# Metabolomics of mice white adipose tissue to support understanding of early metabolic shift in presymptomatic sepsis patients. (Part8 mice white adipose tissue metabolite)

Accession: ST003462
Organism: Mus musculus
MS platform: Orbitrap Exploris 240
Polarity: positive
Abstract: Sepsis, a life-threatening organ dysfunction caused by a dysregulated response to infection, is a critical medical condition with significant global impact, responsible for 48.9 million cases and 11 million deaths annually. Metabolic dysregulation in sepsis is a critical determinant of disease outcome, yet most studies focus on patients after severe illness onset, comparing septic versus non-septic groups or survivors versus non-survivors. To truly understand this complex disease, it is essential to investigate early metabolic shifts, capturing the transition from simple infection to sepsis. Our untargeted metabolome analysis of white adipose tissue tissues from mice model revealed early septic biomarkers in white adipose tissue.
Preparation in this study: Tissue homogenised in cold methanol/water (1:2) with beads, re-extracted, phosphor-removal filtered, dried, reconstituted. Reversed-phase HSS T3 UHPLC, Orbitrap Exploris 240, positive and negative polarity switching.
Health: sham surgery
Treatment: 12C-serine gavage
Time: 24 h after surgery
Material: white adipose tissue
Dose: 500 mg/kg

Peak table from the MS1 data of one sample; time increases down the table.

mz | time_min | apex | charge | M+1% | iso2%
517.778 | 5.89 | 6.1e4 | - | - | -
79.956 | 5.89 | 5.4e4 | - | - | -
135.102 | 5.90 | 2.0e5 | - | - | -
362.759 | 5.90 | 1.1e5 | - | - | -
269.159 | 5.91 | 4.2e5 | 1 | 10 | -
157.083 | 5.91 | 1.5e5 | - | - | -
117.091 | 5.91 | 1.3e5 | - | - | -
174.149 | 5.91 | 6.4e4 | - | - | -
270.155 | 5.93 | 2.3e5 | - | - | -
300.199 | 5.93 | 1.7e5 | - | - | -
292.201 | 5.93 | 1.4e5 | - | - | -
255.207 | 5.93 | 9.9e4 | - | - | -
583.395 | 5.93 | 7.1e4 | - | - | -
235.118 | 5.93 | 6.6e4 | - | - | -
207.123 | 5.93 | 5.4e4 | - | - | -
293.191 | 5.94 | 5.5e5 | 2 | 31 | -
113.060 | 5.94 | 5.1e5 | 1 | 6 | -
258.170 | 5.94 | 3.8e5 | - | - | -
159.102 | 5.94 | 3.6e5 | - | - | -
85.065 | 5.94 | 3.3e5 | - | - | -
585.375 | 5.94 | 2.6e5 | - | - | -
152.071 | 5.94 | 8.0e4 | - | - | -
264.188 | 5.95 | 2.7e5 | 2 | 37 | -
95.060 | 5.95 | 1.6e5 | - | - | -
142.086 | 5.95 | 7.2e4 | - | - | -
527.366 | 5.96 | 1.2e5 | - | - | -
351.912 | 5.96 | 1.1e5 | - | - | -
250.093 | 5.97 | 4.0e5 | - | - | -
344.228 | 5.97 | 3.6e5 | - | - | -
201.110 | 5.97 | 1.3e5 | - | - | -
165.112 | 5.98 | 2.4e5 | - | - | -
183.149 | 5.98 | 1.7e5 | - | - | -
103.075 | 5.98 | 1.1e5 | - | - | -
199.108 | 5.98 | 6.3e4 | - | - | -
198.185 | 5.98 | 6.1e4 | - | - | -
434.780 | 6.00 | 1.3e5 | - | - | -
261.131 | 6.01 | 4.1e5 | - | - | -
177.112 | 6.01 | 3.2e5 | - | - | -
362.759 | 6.02 | 2.2e5 | - | - | -
186.112 | 6.02 | 8.9e4 | - | - | -
195.113 | 6.02 | 6.5e4 | - | - | -
351.243 | 6.03 | 5.2e5 | 3 | 56 | -
526.361 | 6.03 | 3.9e5 | 2 | 70 | -
178.134 | 6.03 | 3.6e5 | - | - | -
375.767 | 6.03 | 2.3e5 | - | - | -
263.684 | 6.03 | 8.7e4 | - | - | -
157.086 | 6.04 | 1.5e5 | - | - | -
142.159 | 6.04 | 1.3e5 | - | - | -
269.197 | 6.04 | 7.0e4 | - | - | -
263.935 | 6.04 | 6.2e4 | - | - | -
313.186 | 6.05 | 4.1e5 | 1 | 14 | -
330.212 | 6.05 | 1.6e5 | - | - | -
208.133 | 6.05 | 1.5e5 | - | - | -
292.201 | 6.06 | 2.3e5 | 2 | 37 | -
583.395 | 6.06 | 6.1e4 | - | - | -
135.102 | 6.08 | 4.7e5 | 1 | 8 | -
347.145 | 6.08 | 1.4e5 | - | - | -
152.128 | 6.08 | 1.1e5 | - | - | -
244.154 | 6.08 | 5.9e4 | - | - | -
168.138 | 6.08 | 5.9e4 | - | - | -
281.912 | 6.08 | 5.6e4 | - | - | -
434.780 | 6.09 | 2.4e5 | 2 | 42 | -
109.065 | 6.09 | 8.2e4 | - | - | -
171.114 | 6.09 | 8.2e4 | - | - | -
328.160 | 6.10 | 1.7e5 | - | - | -
223.117 | 6.11 | 2.5e5 | - | - | -
66.600 | 6.11 | 6.0e4 | - | - | -
336.568 | 6.11 | 5.5e4 | - | - | -
117.091 | 6.12 | 3.5e5 | - | - | -
157.083 | 6.12 | 3.2e5 | - | - | -
388.254 | 6.12 | 3.0e5 | - | - | -
203.091 | 6.12 | 1.2e5 | - | - | -
219.123 | 6.12 | 8.2e4 | - | - | -
286.186 | 6.12 | 5.9e4 | - | - | -
222.149 | 6.13 | 3.8e5 | - | - | -
113.096 | 6.13 | 3.6e5 | 1 | 9 | -
158.118 | 6.13 | 3.0e5 | - | - | -
203.139 | 6.13 | 1.8e5 | - | - | -
95.086 | 6.13 | 1.8e5 | - | - | -
115.075 | 6.13 | 1.7e5 | - | - | -
177.112 | 6.13 | 1.7e5 | - | - | -
234.079 | 6.13 | 1.2e5 | - | - | -
241.095 | 6.13 | 8.0e4 | - | - | -
132.102 | 6.13 | 6.3e4 | - | - | -
125.108 | 6.13 | 5.6e4 | - | - | -
86.096 | 6.15 | 1.1e5 | - | - | -
233.102 | 6.15 | 5.3e4 | - | - | -
297.154 | 6.16 | 5.9e5 | - | - | -
188.071 | 6.16 | 4.2e5 | - | - | -
205.097 | 6.16 | 2.1e5 | - | - | -
130.963 | 6.16 | 8.4e4 | - | - | -
405.778 | 6.16 | 7.2e4 | - | - | -
445.636 | 6.17 | 2.7e5 | 3 | 66 | -
282.170 | 6.17 | 2.0e5 | - | - | -
179.128 | 6.17 | 1.7e5 | - | - | -
184.144 | 6.17 | 1.2e5 | - | - | -
667.950 | 6.17 | 8.8e4 | 2 | 73 | -
255.232 | 6.17 | 6.6e4 | - | - | -
111.044 | 6.17 | 5.5e4 | - | - | -
334.730 | 6.18 | 8.3e4 | - | - | -
